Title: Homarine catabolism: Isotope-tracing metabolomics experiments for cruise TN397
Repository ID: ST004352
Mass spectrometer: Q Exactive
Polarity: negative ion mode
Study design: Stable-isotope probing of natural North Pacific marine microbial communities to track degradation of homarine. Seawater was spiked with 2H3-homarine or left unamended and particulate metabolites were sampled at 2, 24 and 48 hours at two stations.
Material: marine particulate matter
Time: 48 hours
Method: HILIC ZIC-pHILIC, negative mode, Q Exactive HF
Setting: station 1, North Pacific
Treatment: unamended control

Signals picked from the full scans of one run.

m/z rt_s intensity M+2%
146.966 649 6.1e4 -
677.000 649 5.1e4 -
621.001 649 4.3e4 -
178.949 650 4.1e4 -
217.048 653 1.0e5 -
118.050 653 8.0e4 -
113.923 653 4.9e4 -
110.925 654 5.1e5 79
184.007 654 2.4e5 -
100.970 654 6.9e4 -
134.864 654 4.7e4 -
126.902 655 1.5e5 -
128.900 655 9.0e4 -
114.919 655 8.7e4 -
172.028 655 7.7e4 -
76.987 655 6.9e4 -
97.018 655 6.3e4 -
160.062 655 4.3e4 -
96.918 656 8.0e4 -
94.924 657 4.1e5 -
146.866 657 2.3e5 -
144.869 657 1.9e5 -
132.867 657 7.6e4 -
134.883 658 3.1e5 -
95.979 658 2.7e5 -
92.959 658 2.4e5 -
286.912 658 1.3e5 -
330.919 658 1.1e5 -
108.936 658 1.1e5 -
136.891 658 1.0e5 -
232.924 658 6.4e4 -
312.909 658 5.5e4 -
210.931 659 4.3e5 -
134.894 659 3.0e5 -
159.905 659 1.7e5 -
182.930 659 1.2e5 -
94.956 659 1.1e5 -
79.956 659 4.9e4 -
288.909 659 4.6e4 -
170.833 660 6.5e4 -
74.961 660 5.4e4 -
150.030 660 4.7e4 -
127.025 660 4.2e4 -
209.934 661 9.8e4 -
167.836 661 8.1e4 -
150.950 661 4.7e4 -
61.036 662 8.6e4 -
169.833 663 7.7e4 -
61.004 663 6.4e4 -
77.968 663 4.2e4 -
122.035 664 2.1e5 -
140.965 664 6.6e4 -
166.054 665 5.4e5 -
135.970 665 4.5e4 -
61.017 666 3.9e5 -
89.023 666 1.1e5 -
61.027 666 8.6e4 -
117.091 668 5.6e4 -
123.901 668 5.5e4 -
122.035 668 2.1e5 -
76.987 668 8.3e4 -
154.061 668 6.1e4 -
216.089 668 5.7e4 -
123.019 668 5.5e4 -
162.078 668 5.4e4 -
140.046 668 5.0e4 -
120.056 669 2.6e5 -
154.947 669 1.7e5 -
165.040 669 6.6e4 -
161.083 669 5.0e4 -
99.019 670 1.6e5 -
132.983 670 1.4e5 -
210.078 670 5.4e4 -
164.046 670 4.8e4 -
61.001 671 3.0e5 -
145.013 671 5.5e4 -
134.981 671 5.4e4 -
174.067 671 4.8e4 -
160.062 671 4.3e4 -
164.082 671 4.2e4 -
95.975 672 2.2e5 -
119.060 672 5.4e4 -
133.059 672 5.1e4 -
133.984 672 4.3e4 -
215.033 673 5.6e4 -
135.067 673 5.3e4 -
135.055 674 5.8e4 -
98.035 674 5.3e4 -
178.062 674 4.7e4 -
205.159 675 7.0e4 -
85.028 677 3.3e5 -
84.008 678 2.2e5 -
289.054 678 1.1e5 -
80.011 678 5.2e4 -
193.014 678 5.1e4 -
237.061 680 5.5e4 -
117.091 680 4.9e4 -
441.038 680 1.8e5 -
289.042 680 1.7e5 -
61.036 680 1.3e5 -
214.080 680 8.8e4 -
191.056 680 4.5e4 -
256.236 680 4.4e4 -
96.959 681 8.5e4 -
446.117 681 6.2e4 -
91.021 682 2.3e5 -
61.115 682 2.3e5 -
115.039 682 1.8e5 -
88.039 682 8.3e4 -
61.006 682 5.1e4 -
200.094 682 4.9e4 -
178.036 683 2.5e5 -
185.041 683 5.1e4 -
135.970 683 4.9e4 -
173.045 684 2.7e5 -
129.055 684 8.2e4 -
171.138 684 5.9e4 -
147.029 684 5.1e4 -
82.040 685 4.5e5 -
127.050 685 1.1e5 -
195.051 685 9.0e4 -
114.935 685 5.2e4 -
243.099 686 5.9e4 -
131.045 687 9.7e4 -
103.039 687 5.5e4 -
228.070 687 5.2e4 -
219.051 688 1.3e5 -
214.081 688 9.1e4 -
226.895 688 4.3e4 -
137.054 688 4.2e4 -
61.001 689 5.4e5 -
122.035 689 2.4e5 -
92.049 689 1.5e5 -
134.981 689 6.2e4 -
127.039 689 4.3e4 -
133.059 690 6.5e4 -
201.078 690 5.0e4 -
179.057 690 4.6e4 -
205.072 690 4.1e4 -
213.073 691 8.7e4 -
94.003 691 6.3e4 -
146.054 691 5.7e4 -
203.093 691 5.2e4 -
203.056 691 4.9e4 -
115.014 691 4.6e4 -
196.062 691 4.3e4 -
95.060 691 4.2e4 -
132.983 692 2.2e5 -
225.089 692 5.1e4 -
134.035 693 2.6e5 -
61.027 693 8.7e4 -
94.040 693 5.0e4 -
84.027 693 5.3e4 -
76.990 694 1.9e5 -
99.008 694 4.1e4 -
124.051 695 2.6e5 -
142.040 695 5.2e4 -
133.984 695 5.1e4 -
108.936 695 5.1e4 -
226.894 695 4.7e4 -
191.093 695 4.5e4 -
108.056 696 1.0e5 -
171.006 696 6.4e4 -
318.096 696 5.7e4 -
110.024 696 5.1e4 -
71.013 697 4.1e5 -
212.937 698 8.4e4 -
112.014 698 5.5e4 -
123.901 698 4.3e4 -
121.051 699 3.3e5 -
104.034 699 1.2e5 -
148.062 699 5.9e4 -
199.073 699 4.1e4 -
214.048 700 1.0e5 -
95.028 700 1.0e5 -
122.071 700 5.4e4 -
249.178 700 4.6e4 -
173.957 701 4.6e5 -
152.970 701 1.6e5 -
157.011 701 5.9e4 -
212.928 701 5.3e4 -
117.045 701 5.1e4 -
158.035 701 4.4e4 -
310.902 702 3.6e5 -
292.892 702 2.1e5 -
288.909 702 2.0e5 -
130.956 702 1.5e5 -
188.056 702 1.2e5 -
61.027 702 1.1e5 -
156.943 702 9.8e4 -
364.889 702 8.2e4 -
234.921 702 7.5e4 -
312.899 702 5.0e4 -
286.912 703 4.3e5 -
174.954 703 3.4e5 -
134.960 703 3.0e5 19
155.946 703 1.3e5 -
233.924 703 1.0e5 -
211.931 703 8.4e4 -
311.902 703 7.9e4 -
